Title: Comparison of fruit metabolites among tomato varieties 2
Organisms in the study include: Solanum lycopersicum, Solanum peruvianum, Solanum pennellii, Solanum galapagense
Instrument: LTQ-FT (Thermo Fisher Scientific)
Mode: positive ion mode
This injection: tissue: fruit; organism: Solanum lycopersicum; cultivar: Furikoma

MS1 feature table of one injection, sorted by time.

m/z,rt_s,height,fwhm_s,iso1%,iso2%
382.030,3042,1.4e4,48,-,-
540.604,3042,1.4e4,28,-,-
758.589,3042,1.2e4,20,-,-
609.293,3043,3.6e4,336,-,-
673.483,3043,1.4e4,15,-,-
394.354,3043,8.3e3,50,-,-
143.060,3043,5.5e3,12,-,-
759.546,3045,6.4e3,27,-,-
540.957,3045,5.4e3,22,-,-
1141.670,3046,1.1e4,20,-,-
308.001,3053,2.3e4,20,-,-
266.233,3055,1.6e4,53,-,-
758.544,3055,1.5e4,15,-,-
786.597,3055,7.8e3,17,-,-
780.576,3055,5.0e3,15,-,-
782.552,3056,3.2e4,33,55,-
1366.853,3056,1.3e4,8,-,-
758.589,3056,1.1e4,42,-,-
796.554,3056,8.9e3,65,-,-
785.576,3056,7.5e3,42,-,-
1140.623,3056,4.9e3,17,-,-
742.543,3058,3.2e4,102,48,-
249.206,3058,1.3e4,23,-,-
1254.545,3058,9.2e3,33,65,-
540.622,3058,7.7e3,47,-,-
378.020,3058,7.6e3,20,-,-
810.438,3058,6.5e3,15,-,-
309.998,3060,2.2e4,60,-,-
380.043,3060,7.9e3,18,-,-
311.996,3060,6.5e3,12,-,-
786.612,3065,5.2e3,17,-,-
249.206,3068,1.4e4,77,-,-
757.538,3068,6.0e3,17,-,-
782.589,3070,2.7e4,25,-,-
810.385,3070,8.7e3,25,-,-
308.001,3073,2.1e4,10,-,-
1495.776,3073,8.7e3,12,-,-
377.047,3073,6.3e3,23,-,-
783.609,3073,6.2e3,22,-,-
714.510,3075,2.6e4,82,42,-
609.312,3075,7.5e3,57,-,-
378.047,3075,7.3e3,30,-,-
756.574,3075,6.6e3,8,-,-
540.939,3076,1.3e4,23,-,-
470.358,3076,1.1e4,30,-,-
610.296,3076,9.5e3,21,-,-
410.762,3076,7.6e3,15,-,-
780.520,3076,7.6e3,38,-,-
698.487,3078,1.2e4,105,-,-
1094.861,3078,1.1e4,28,-,-
872.581,3078,7.9e3,8,-,-
1139.618,3080,7.5e3,13,-,-
1254.545,3083,9.9e3,15,-,-
381.036,3085,2.0e4,23,-,-
818.918,3085,8.3e3,38,-,-
1095.864,3085,8.2e3,28,-,-
1120.737,3085,7.6e3,46,-,-
1390.785,3085,7.4e3,30,-,-
308.001,3086,2.1e4,13,-,-
717.532,3086,5.6e3,26,-,-
469.347,3086,5.0e3,22,-,-
379.030,3086,4.7e3,13,-,-
782.603,3088,1.5e4,88,-,-
784.605,3088,1.0e4,32,-,-
308.002,3091,2.1e4,27,-,-
607.255,3091,4.9e3,15,-,-
716.571,3093,2.5e4,43,44,-
781.542,3093,8.9e3,12,-,-
796.553,3093,7.2e3,39,-,-
758.602,3093,5.5e3,13,-,-
783.592,3095,1.5e4,50,-,-
1495.776,3096,9.1e3,17,-,-
810.381,3096,9.0e3,13,-,-
782.505,3096,8.7e3,64,-,-
410.763,3096,8.2e3,13,-,-
143.061,3100,4.4e3,14,-,-
1159.757,3103,6.4e3,12,-,-
610.302,3105,7.9e3,15,-,-
540.958,3105,6.1e3,12,-,-
541.283,3108,2.4e4,45,-,-
410.763,3108,1.2e4,58,-,-
782.588,3110,3.6e4,61,-,-
376.050,3111,4.4e3,30,-,-
784.576,3115,3.7e4,71,-,-
810.439,3115,3.9e3,10,-,-
1118.688,3117,5.4e3,7,97,-
697.486,3118,1.9e4,68,-,-
380.043,3118,7.7e3,24,-,-
782.620,3118,6.4e3,59,-,-
309.999,3120,1.9e4,32,-,-
540.939,3120,9.5e3,27,-,-
610.262,3120,6.3e3,41,-,-
378.020,3122,4.6e3,22,-,-
470.359,3123,7.9e3,26,-,-
1391.787,3123,6.4e3,53,-,-
1103.711,3125,6.5e3,29,-,-
376.023,3125,5.6e3,49,-,-
236.177,3128,4.9e3,17,-,-
308.001,3132,2.2e4,14,-,-
812.424,3132,5.8e3,15,-,-
